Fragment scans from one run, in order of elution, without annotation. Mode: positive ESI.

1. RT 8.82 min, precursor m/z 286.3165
strong (>30%): 111.109 127.145 141.060 157.893 175.110 201.161 202.971 220.930 238.939 243.144 266.107 266.283 268.294 279.097 280.158 284.283

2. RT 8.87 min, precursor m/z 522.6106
strong (>30%): 107.963 133.079 197.116 201.163 219.093 220.929 226.071 226.952 253.072 254.134 270.307 280.071 315.222 357.853 377.222 416.992 434.233 446.811 453.165 456.837 465.329 474.853 475.148 488.319 491.301 503.196 511.003 519.375

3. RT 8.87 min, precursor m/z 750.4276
strong (>30%): 709.375 710.382 711.373
medium (5-30%): 149.092 232.090 249.104 304.890 321.265 413.831 417.187 420.286 483.384 487.185 503.249 522.591 610.480 634.870 641.885 653.337 693.344 693.701 695.358 709.480 710.158 712.374 713.379 748.469 748.910

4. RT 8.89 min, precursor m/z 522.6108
strong (>30%): 119.081 150.064 158.967 200.946 222.156 238.935 270.314 271.314 290.184 313.236 330.908 331.173 350.898 357.204 369.248 382.864 405.858 406.343 424.898 433.735 441.266 457.270 458.145 474.279 519.334 519.806 520.401 520.791

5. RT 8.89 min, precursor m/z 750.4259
strong (>30%): 709.378 710.382 711.379 712.374
medium (5-30%): 140.064 249.111 285.157 291.114 299.063 306.896 319.096 336.920 369.244 376.315 409.225 412.840 417.781 437.328 444.232 536.607 540.413 655.314 681.821 693.350 710.154 713.373 717.540 746.842

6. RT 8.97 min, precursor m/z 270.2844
strong (>30%): 135.001 135.055 176.897 203.987 237.176 251.239

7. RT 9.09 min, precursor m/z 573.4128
strong (>30%): 158.967 214.152 226.950 228.960 241.171 288.918 313.216 350.895 377.657 383.286 397.192 418.870 437.185 460.852 470.951 487.178 502.796 528.837 549.792 569.861 570.218 570.362 570.842 570.885 571.232 571.325 571.344 571.366

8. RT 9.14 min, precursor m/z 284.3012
strong (>30%): 95.955 97.059 97.097 102.090 114.089 130.118 139.119 158.153 193.077 223.125 228.235 240.137 243.141 248.248 250.212 261.099 266.283 282.171 282.281

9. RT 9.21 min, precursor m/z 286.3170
strong (>30%): 284.292
medium (5-30%): 142.936 180.075 186.186 187.217 220.927 245.892 249.796 263.891 268.291 272.141 284.227

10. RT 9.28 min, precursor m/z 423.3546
strong (>30%): 119.083 184.882 216.922 220.933 236.168 288.863 288.919 292.181 328.884 349.226 355.176 366.393 380.194 402.174 413.484 421.222

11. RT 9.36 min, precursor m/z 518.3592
strong (>30%): 175.133 189.027 226.946 235.129 263.115 268.293 269.178 270.307 339.850 382.826 418.123 500.317 515.369 516.376

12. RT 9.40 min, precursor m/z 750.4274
strong (>30%): 709.376 710.382 711.377
medium (5-30%): 693.349 710.525 712.379
weak (<5%): 173.093 173.135 308.184 311.186 471.140 494.569 495.573 497.347 506.219 509.583 539.230 615.453 631.531 653.320 654.738 674.720 695.338 695.417 702.669 708.892 712.470 714.130

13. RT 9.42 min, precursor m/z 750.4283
strong (>30%): 709.379 710.384 711.375
medium (5-30%): 226.948 693.342 693.398 712.380 713.398
weak (<5%): 168.089 171.082 214.155 255.084 291.967 315.071 315.230 353.146 362.923 415.113 473.745 495.578 543.282 622.257 625.289 631.436 653.307 658.830 694.348 695.346

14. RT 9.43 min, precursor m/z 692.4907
strong (>30%): 184.890 200.952 214.128 223.125 226.946 233.150 267.137 280.105 288.916 308.142 308.167 311.193 315.191 359.213 362.236 383.317 389.212 399.221 401.292 441.292 457.272 488.883 490.258 492.879 658.365 663.427 665.657 689.426

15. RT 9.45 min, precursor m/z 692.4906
strong (>30%): 133.098 140.159 200.163 226.945 275.138 285.205 294.937 300.204 345.199 359.239 361.231 375.146 383.184 389.229 391.741 424.952 457.271 458.269 483.276 488.866 524.866 566.968 580.929 622.863 663.411 665.396 690.409
medium (5-30%): 243.946

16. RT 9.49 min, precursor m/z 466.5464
strong (>30%): 100.077 111.113 126.057 184.901 192.941 229.188 232.130 242.277 243.287 247.155 251.889 253.256 264.930 292.191 300.052 303.859 305.141 330.913 335.297 351.853 355.803 382.822 383.040 399.193 430.905 434.897 446.933 464.227

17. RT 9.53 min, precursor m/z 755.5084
strong (>30%): 711.377 712.377
medium (5-30%): 147.114 158.963 226.949 238.895 284.284 316.050 339.244 366.903 411.358 452.522 465.356 469.271 471.309 479.232 542.294 623.364 663.722 694.345 695.351 696.329 710.379 711.278 713.382 752.410 752.969 753.402

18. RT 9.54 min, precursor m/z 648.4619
strong (>30%): 184.123 208.102 211.142 227.958 260.886 271.144 288.911 291.111 294.940 315.145 362.923 370.213 378.903 386.229 422.907 431.926 441.275 446.875 464.566 498.360 512.864 514.845 526.138 602.837 609.361 646.619

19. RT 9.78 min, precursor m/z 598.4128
strong (>30%): 131.069 135.117 226.946 244.953 270.983 288.921 307.168 313.345 319.118 333.193 356.907 362.925 368.820 430.907 431.914 441.308 457.314 509.839 530.488 554.754 572.978 587.919 595.297 595.365 595.807 595.918 596.312 596.404

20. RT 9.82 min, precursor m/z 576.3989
strong (>30%): 158.963 188.095 226.953 267.147 276.152 289.141 308.894 395.255 463.842 506.847 507.865 535.314 573.393 574.408 574.604
medium (5-30%): 199.128 273.075 306.896 312.870 369.260 410.878 442.868 447.894 456.847 511.032 565.376 573.937 574.180

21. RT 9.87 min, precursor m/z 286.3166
strong (>30%): 97.098 131.083 192.176 201.163 220.853 255.109 265.893 268.297 284.289 284.330

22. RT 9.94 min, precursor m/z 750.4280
strong (>30%): 709.383 710.381 711.380
medium (5-30%): 654.318 693.351 694.347 695.345 712.382 713.380
weak (<5%): 184.882 226.947 315.047 442.871 455.020 472.771 478.858 488.823 517.913 619.377 693.567 708.274 711.264 711.499 712.003 737.216 746.838 747.492 747.858

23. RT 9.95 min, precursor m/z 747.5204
strong (>30%): 709.379 710.384 711.378
medium (5-30%): 693.343 712.377
weak (<5%): 158.962 200.948 226.953 272.953 375.182 385.249 396.455 430.921 433.248 444.863 476.753 494.562 521.223 522.557 522.594 608.861 619.451 645.423 671.355 695.339 709.292 709.689 735.369

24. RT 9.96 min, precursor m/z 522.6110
strong (>30%): 270.316 320.863 388.848 519.336 520.581
medium (5-30%): 181.092 185.889 200.205 226.946 268.301 269.299 271.315 288.918 290.127 293.896 294.148 320.956 365.061 395.232 412.967 418.246 429.490 460.847 467.072 478.528 489.800 499.130 520.675

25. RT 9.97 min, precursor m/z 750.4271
strong (>30%): 709.382 710.385 711.379
medium (5-30%): 226.948 693.346 712.381 713.390
weak (<5%): 157.971 175.013 234.106 270.981 409.190 421.203 457.299 487.187 545.187 577.414 612.043 631.434 654.317 694.349 695.350 697.349 708.151 710.003 711.554 748.517 748.859

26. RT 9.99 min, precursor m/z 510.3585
strong (>30%): 508.581
medium (5-30%): 123.114 199.988 203.170 226.951 240.903 242.924 243.250 256.300 306.892 318.788 319.218 372.169 374.911 444.820 451.380 451.816 464.516 469.803 477.291 478.753 492.517 492.574 499.854 506.225 507.600 507.856 508.318

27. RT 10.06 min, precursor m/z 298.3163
strong (>30%): 142.991 158.186 160.969 184.895 252.877 258.279 279.234 296.162

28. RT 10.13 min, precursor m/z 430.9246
strong (>30%): 226.949
medium (5-30%): 90.977 133.098 135.057 139.989 158.960 160.976 176.986 179.000 210.108 220.019 226.979 228.958 252.870 256.115 320.296 320.867 341.006 362.922 389.343 389.730 392.221 428.226 428.319 428.372 428.738 429.250 429.321

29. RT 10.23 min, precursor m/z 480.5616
strong (>30%): 199.850 225.046 226.997 242.285 254.287 288.911 305.141 329.271 352.111 354.779 367.273 403.212 413.263 414.266
medium (5-30%): 241.268

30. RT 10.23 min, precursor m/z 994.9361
strong (>30%): 522.596 523.598
medium (5-30%): 119.086 158.965 226.950 243.938 483.166 522.706 524.599 914.712 914.785
weak (<5%): 244.913 281.039 360.186 417.167 424.882 430.905 460.265 498.889 503.358 520.589 521.587 656.263 691.492 770.449 783.815 878.674 933.736

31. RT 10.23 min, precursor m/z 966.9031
strong (>30%): 494.563 495.570
medium (5-30%): 158.970 261.034 288.918 481.540 493.555 495.298 496.306 496.570 497.296 516.997 902.838
weak (<5%): 226.952 233.189 301.211 305.178 352.798 424.886 447.523 457.813 479.446 492.115 492.561 494.360 856.106 916.254 923.329

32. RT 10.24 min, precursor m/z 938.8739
strong (>30%): 466.533 467.533
medium (5-30%): 216.922 226.950 227.955 243.952 345.276 395.809 413.267 414.250 460.790 468.536 498.904 513.243 522.588 523.595 548.616 553.246 556.208 592.819 634.872 714.324 732.509 805.150 863.564 870.838 898.299 903.586

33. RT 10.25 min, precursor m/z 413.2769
strong (>30%): 301.139 410.471 411.311 411.470
medium (5-30%): 107.964 171.002 189.008 276.949 277.142 309.160 323.353 371.171 371.282 375.038 398.077 407.327 411.390

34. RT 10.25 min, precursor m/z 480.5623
strong (>30%): 413.264
medium (5-30%): 158.965 242.281 256.255 256.306 292.038 329.249 342.220 347.814 365.156 388.866 414.263 478.322

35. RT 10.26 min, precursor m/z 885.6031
strong (>30%): 413.266 494.564 495.297 495.567
medium (5-30%): 189.013 197.082 226.952 301.138 358.006 410.477 414.273 430.910 496.299 496.572 497.313 783.732 845.812 883.536
weak (<5%): 317.208 454.302 466.536 495.657 510.937 613.357 646.894 673.729 782.734 883.477

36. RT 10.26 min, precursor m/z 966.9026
strong (>30%): 494.565 495.568
medium (5-30%): 158.962 226.947 256.966 305.194 313.934 376.937 390.277 413.283 430.924 488.540 493.566 495.295 496.571 497.576 498.911 577.183 634.860 691.963 778.414 903.782 922.011 962.732
weak (<5%): 389.824 413.253 426.800 488.883

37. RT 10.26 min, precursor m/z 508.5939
strong (>30%): 226.952 242.282 255.291 256.296 301.139 306.890 324.814 377.807 395.128 397.232 413.258 414.780 415.259 436.476 440.139 441.296 442.317 444.946 449.787 494.196 505.423

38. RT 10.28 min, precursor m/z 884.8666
strong (>30%): 494.562 495.568
medium (5-30%): 158.958 226.949 235.123 242.925 388.854 413.260 463.781 466.524 467.531 479.306 482.877 495.297 496.310 496.572 497.330 497.493 498.564 525.841 635.679 678.940 710.393 711.380 747.463 794.696 795.773 881.591

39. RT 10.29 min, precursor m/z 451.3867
strong (>30%): 184.887 197.119 413.266
medium (5-30%): 133.096 146.116 270.977 323.231 362.931 414.268 448.260 448.336 449.226

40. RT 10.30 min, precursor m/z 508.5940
strong (>30%): 140.071 155.980 158.965 226.949 232.877 243.939 252.872 256.262 256.295 271.334 306.903 341.231 374.869 374.900 375.837 412.942 413.270 442.296 450.366 464.515 467.273 469.781 471.785 473.260 497.880 505.343 506.353 506.569

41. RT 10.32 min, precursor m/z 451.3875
strong (>30%): 195.098 286.319 314.845 336.837 384.386 413.266 448.466 449.370

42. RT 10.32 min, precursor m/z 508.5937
strong (>30%): 158.960 163.143 199.013 226.949 254.290 270.306 271.321 283.105 304.975 306.895 346.789 360.334 366.904 443.298 486.844 493.436 506.348 506.538

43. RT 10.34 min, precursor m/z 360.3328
strong (>30%): 158.960 226.949 358.368
medium (5-30%): 90.983 95.085 152.053 187.016 203.865 205.928 208.958 256.915 290.907 309.303 358.222

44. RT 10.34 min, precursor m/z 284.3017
strong (>30%): 87.078 112.108 163.110 163.145 182.065 202.900 217.022 223.125 226.033 243.125 257.221 265.186 266.279 267.284 282.154 282.278 282.318

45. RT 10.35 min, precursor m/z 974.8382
strong (>30%): 226.949
medium (5-30%): 156.949 158.960 198.953 263.125 270.977 294.932 352.903 360.326 362.918 430.911 447.948 466.535 468.552 477.330 505.114 530.828 592.853 598.858 654.444 702.873 719.168 768.870 838.841 904.747 906.809 944.722 971.838

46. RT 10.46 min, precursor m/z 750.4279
strong (>30%): 709.381 710.384 711.379
medium (5-30%): 695.354 712.380
weak (<5%): 158.969 226.958 259.911 265.206 333.064 337.854 362.918 366.893 387.213 413.277 414.239 492.341 612.920 614.375 653.327 693.346 694.367 709.568 709.791 713.379 733.342 746.411 747.844

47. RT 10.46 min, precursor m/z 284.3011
strong (>30%): 97.097 111.114 115.960 127.139 168.174 219.012 231.210 248.261 259.898 281.931 282.229 282.280

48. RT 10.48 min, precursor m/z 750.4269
strong (>30%): 709.383 710.381 711.381
medium (5-30%): 226.948 693.347 694.364 695.344 712.383 713.382
weak (<5%): 158.959 171.080 185.894 219.085 251.087 301.133 320.863 351.093 375.903 413.267 447.145 447.910 484.783 493.220 498.903 654.317 686.436 709.546 712.157

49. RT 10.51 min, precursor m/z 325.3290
strong (>30%): 284.292
medium (5-30%): 98.095 109.094 160.114 191.900 238.246 266.283 285.299 286.303 323.188

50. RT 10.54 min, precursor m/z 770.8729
strong (>30%): 226.950 362.925
medium (5-30%): 100.090 158.962 195.004 216.925 227.976 294.930 294.953 299.187 301.132 362.987 413.265 430.905 462.852 487.317 494.556 498.895 500.891 523.602 546.380 566.891 618.726 621.333 634.861 695.107 695.280 760.805

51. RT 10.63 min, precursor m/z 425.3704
strong (>30%): 95.079 123.083 156.916 256.287 279.170 312.835 357.149 357.397 360.319 385.170 389.825 423.280 423.333

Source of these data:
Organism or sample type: Cyanobacteria
MS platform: maXis
Preparation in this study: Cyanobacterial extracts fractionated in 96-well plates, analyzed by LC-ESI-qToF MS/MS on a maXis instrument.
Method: LC-ESI-qToF MS/MS, maXis
Study: Cyanobacteria
